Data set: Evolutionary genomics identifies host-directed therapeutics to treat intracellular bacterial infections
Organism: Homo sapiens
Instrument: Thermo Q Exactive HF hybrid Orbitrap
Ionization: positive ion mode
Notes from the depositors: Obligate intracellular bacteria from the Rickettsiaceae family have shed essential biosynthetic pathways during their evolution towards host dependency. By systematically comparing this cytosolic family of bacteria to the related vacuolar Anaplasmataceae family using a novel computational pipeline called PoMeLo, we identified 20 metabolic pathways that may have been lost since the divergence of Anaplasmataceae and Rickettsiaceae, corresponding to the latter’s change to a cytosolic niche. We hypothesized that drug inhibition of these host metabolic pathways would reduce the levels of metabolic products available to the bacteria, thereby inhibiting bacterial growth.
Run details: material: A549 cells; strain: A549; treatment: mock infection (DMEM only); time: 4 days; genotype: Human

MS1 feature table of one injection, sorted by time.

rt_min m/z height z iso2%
1.37 141.091 3.3e5 - -
1.37 139.075 3.0e5 - -
1.38 332.181 2.1e6 - -
1.38 458.261 2.1e6 - -
1.38 334.143 2.0e6 - -
1.38 520.333 2.0e6 1 -
1.38 97.040 1.3e6 - -
1.38 368.425 1.1e6 - -
1.38 370.368 1.1e6 - -
1.38 359.192 9.8e5 - -
1.38 86.060 9.1e5 - -
1.38 126.091 8.1e5 - -
1.38 120.065 7.5e5 - -
1.38 742.575 7.1e5 - -
1.38 327.201 6.8e5 - -
1.38 318.166 6.5e5 - -
1.38 772.620 6.1e5 - -
1.38 162.112 6.0e5 - -
1.38 274.139 6.0e5 - -
1.38 768.589 5.2e5 - -
1.38 398.399 5.0e5 - -
1.38 144.102 4.4e5 - -
1.38 253.128 3.8e5 - -
1.38 128.071 2.7e5 - -
1.38 231.170 2.6e5 - -
1.39 200.996 2.6e6 - -
1.39 720.588 2.3e6 1 -
1.39 744.589 2.3e6 1 -
1.39 788.614 2.2e6 1 -
1.39 784.585 1.8e6 1 -
1.39 233.113 1.8e6 - -
1.39 716.558 1.5e6 1 -
1.39 692.558 1.3e6 1 -
1.39 564.359 1.3e6 - -
1.39 342.336 1.2e6 - -
1.39 756.553 9.6e5 1 -
1.39 258.279 9.4e5 - -
1.39 357.236 8.5e5 - -
1.39 608.385 8.1e5 - -
1.39 72.044 7.9e5 - -
1.39 320.127 7.7e5 - -
1.39 379.248 7.3e5 - -
1.39 205.017 7.3e5 - -
1.39 217.105 7.1e5 - -
1.39 186.222 6.9e5 - -
1.39 690.543 6.8e5 - -
1.39 81.393 6.7e5 - -
1.39 401.262 6.7e5 - -
1.39 782.570 6.3e5 - -
1.39 832.479 6.3e5 - -
1.39 84.508 5.3e5 - -
1.39 489.314 4.8e5 - -
1.39 185.201 3.9e5 - -
1.39 771.609 3.2e5 - -
1.39 157.122 2.6e5 - -
1.39 230.248 2.5e6 1 -
1.39 109.022 2.2e6 - -
1.39 330.915 2.0e6 - -
1.39 109.522 1.5e6 - -
1.39 99.014 1.2e6 - -
1.39 196.048 1.2e6 - -
1.39 678.507 9.7e5 1 -
1.39 746.569 8.7e5 - -
1.39 345.177 8.6e5 - -
1.39 433.819 8.2e5 - -
1.39 149.079 7.3e5 - -
1.39 407.824 7.1e5 - -
1.39 206.139 6.1e5 - -
1.39 240.180 6.0e5 - -
1.39 214.253 5.9e5 - -
1.39 423.275 5.3e5 - -
1.39 163.991 5.1e5 - -
1.39 336.803 4.9e5 - -
1.39 445.288 4.9e5 - -
1.39 108.081 4.8e5 - -
1.39 400.845 4.8e5 - -
1.39 416.228 4.0e5 - -
1.39 81.395 3.4e5 - -
1.39 84.044 3.3e5 - -
1.39 182.998 3.2e5 - -
1.39 81.505 2.9e5 - -
1.40 359.818 2.1e6 - -
1.40 97.514 1.7e6 - -
1.40 98.014 9.2e5 - -
1.40 113.115 5.8e5 - -
1.40 318.792 5.3e5 - -
1.40 306.902 3.3e5 - -
1.40 355.041 3.2e5 - -
1.40 405.824 9.1e5 - -
1.40 107.070 6.6e5 - -
1.40 307.900 5.6e5 - -
1.40 400.342 5.5e5 - -
1.40 174.149 4.2e5 - -
1.40 304.150 3.9e5 - -
1.40 299.913 3.8e5 - -
1.41 130.086 9.8e5 - -
1.41 286.892 9.6e5 - -
1.41 505.749 8.2e5 - -
1.41 77.999 5.8e5 - -
1.41 116.143 5.6e5 - -
